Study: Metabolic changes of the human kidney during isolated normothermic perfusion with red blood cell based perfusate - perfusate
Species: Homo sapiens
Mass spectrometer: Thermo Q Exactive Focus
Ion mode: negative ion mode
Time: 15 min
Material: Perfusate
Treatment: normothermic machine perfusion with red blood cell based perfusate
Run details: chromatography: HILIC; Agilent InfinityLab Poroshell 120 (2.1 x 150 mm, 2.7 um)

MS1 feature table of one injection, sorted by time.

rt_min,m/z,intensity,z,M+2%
14.63,105.019,1.2e5,-,-
14.65,175.020,1.8e5,-,-
14.66,78.958,2.0e5,-,-
14.68,76.970,6.4e4,-,-
14.68,80.975,1.4e5,-,-
14.69,174.897,1.3e5,-,-
14.71,374.866,3.4e4,-,-
14.73,174.894,2.0e5,-,-
14.73,175.020,1.4e5,-,-
14.73,119.000,5.2e4,-,-
14.73,90.028,4.8e4,-,-
14.74,78.958,1.9e5,-,-
14.74,115.004,3.3e4,-,-
14.76,115.007,2.4e5,-,-
14.77,175.018,2.0e5,-,-
14.77,119.070,4.9e4,-,-
14.78,76.970,5.0e4,-,-
14.79,78.958,2.1e5,-,-
14.79,175.006,4.1e4,-,-
14.79,125.900,4.0e4,-,-
14.81,174.893,1.8e5,-,-
14.81,74.033,4.0e4,-,-
14.84,85.029,5.0e4,-,-
14.84,125.900,3.5e4,-,-
14.87,76.970,6.4e4,-,-
14.87,174.900,5.6e4,-,-
14.87,84.009,4.5e4,-,-
14.88,174.892,1.6e5,-,-
14.88,174.906,4.1e4,-,-
14.89,125.900,3.8e4,-,-
14.93,78.958,2.1e5,-,-
14.93,174.900,5.4e4,-,-
14.95,78.959,1.3e5,-,-
14.96,136.991,5.6e4,-,-
14.96,305.875,3.9e4,-,-
14.96,118.999,4.7e4,-,-
14.97,174.893,1.8e5,-,-
15.01,76.970,6.4e4,-,-
15.01,175.019,2.0e5,-,-
15.02,78.958,1.9e5,-,-
15.02,133.051,1.7e5,-,-
15.03,174.899,6.0e4,-,-
15.04,96.977,8.3e4,-,-
15.04,159.078,3.4e4,-,-
15.05,125.900,3.9e4,-,-
15.06,156.893,3.1e4,-,-
15.07,78.958,1.9e5,-,-
15.08,175.022,5.0e4,-,-
15.09,174.893,1.7e5,-,-
15.09,84.009,4.7e4,-,-
15.10,196.903,3.0e4,-,-
15.11,76.970,5.7e4,-,-
15.14,76.970,6.1e4,-,-
15.14,174.892,1.4e5,-,-
15.16,125.900,3.7e4,-,-
15.17,159.078,3.0e4,-,-
15.18,136.991,5.7e4,1,-
15.18,125.900,3.8e4,-,-
15.19,76.970,6.4e4,-,-
15.21,358.906,4.8e4,-,-
15.23,78.958,2.0e5,-,-
15.23,174.900,4.9e4,-,-
15.24,174.892,1.3e5,-,-
15.26,175.017,1.8e5,-,-
15.26,80.975,1.3e5,-,-
15.26,98.967,4.5e4,-,-
15.27,124.040,6.2e4,-,-
15.28,78.958,1.8e5,-,-
15.29,174.895,1.9e5,-,-
15.29,119.001,5.5e4,-,-
15.30,76.970,5.8e4,-,-
15.31,78.958,1.9e5,-,-
15.31,125.900,3.7e4,-,-
15.31,174.907,3.5e4,-,-
15.32,175.005,4.0e4,-,-
15.34,196.903,3.2e4,-,-
15.35,76.970,5.5e4,-,-
15.35,131.071,4.9e4,-,-
15.35,148.973,3.4e4,-,-
15.36,78.958,1.1e5,-,-
15.36,125.900,3.9e4,-,-
15.38,196.903,3.3e4,-,-
15.38,156.894,3.5e4,-,-
15.39,76.970,5.5e4,-,-
15.39,116.072,4.2e4,-,-
15.42,96.977,9.2e4,-,-
15.42,76.970,5.8e4,-,-
15.42,74.033,3.5e4,-,-
15.43,78.958,1.8e5,-,-
15.48,196.904,3.6e4,-,-
15.49,85.029,4.3e4,-,-
15.49,117.056,3.6e4,-,-
15.50,174.893,1.6e5,-,-
15.51,78.958,1.7e5,-,-
15.51,175.020,1.6e5,-,-
15.52,76.970,6.3e4,-,-
15.55,76.970,5.4e4,-,-
15.55,196.903,4.4e4,-,-
15.57,78.958,1.7e5,-,-
15.60,118.999,4.6e4,-,-
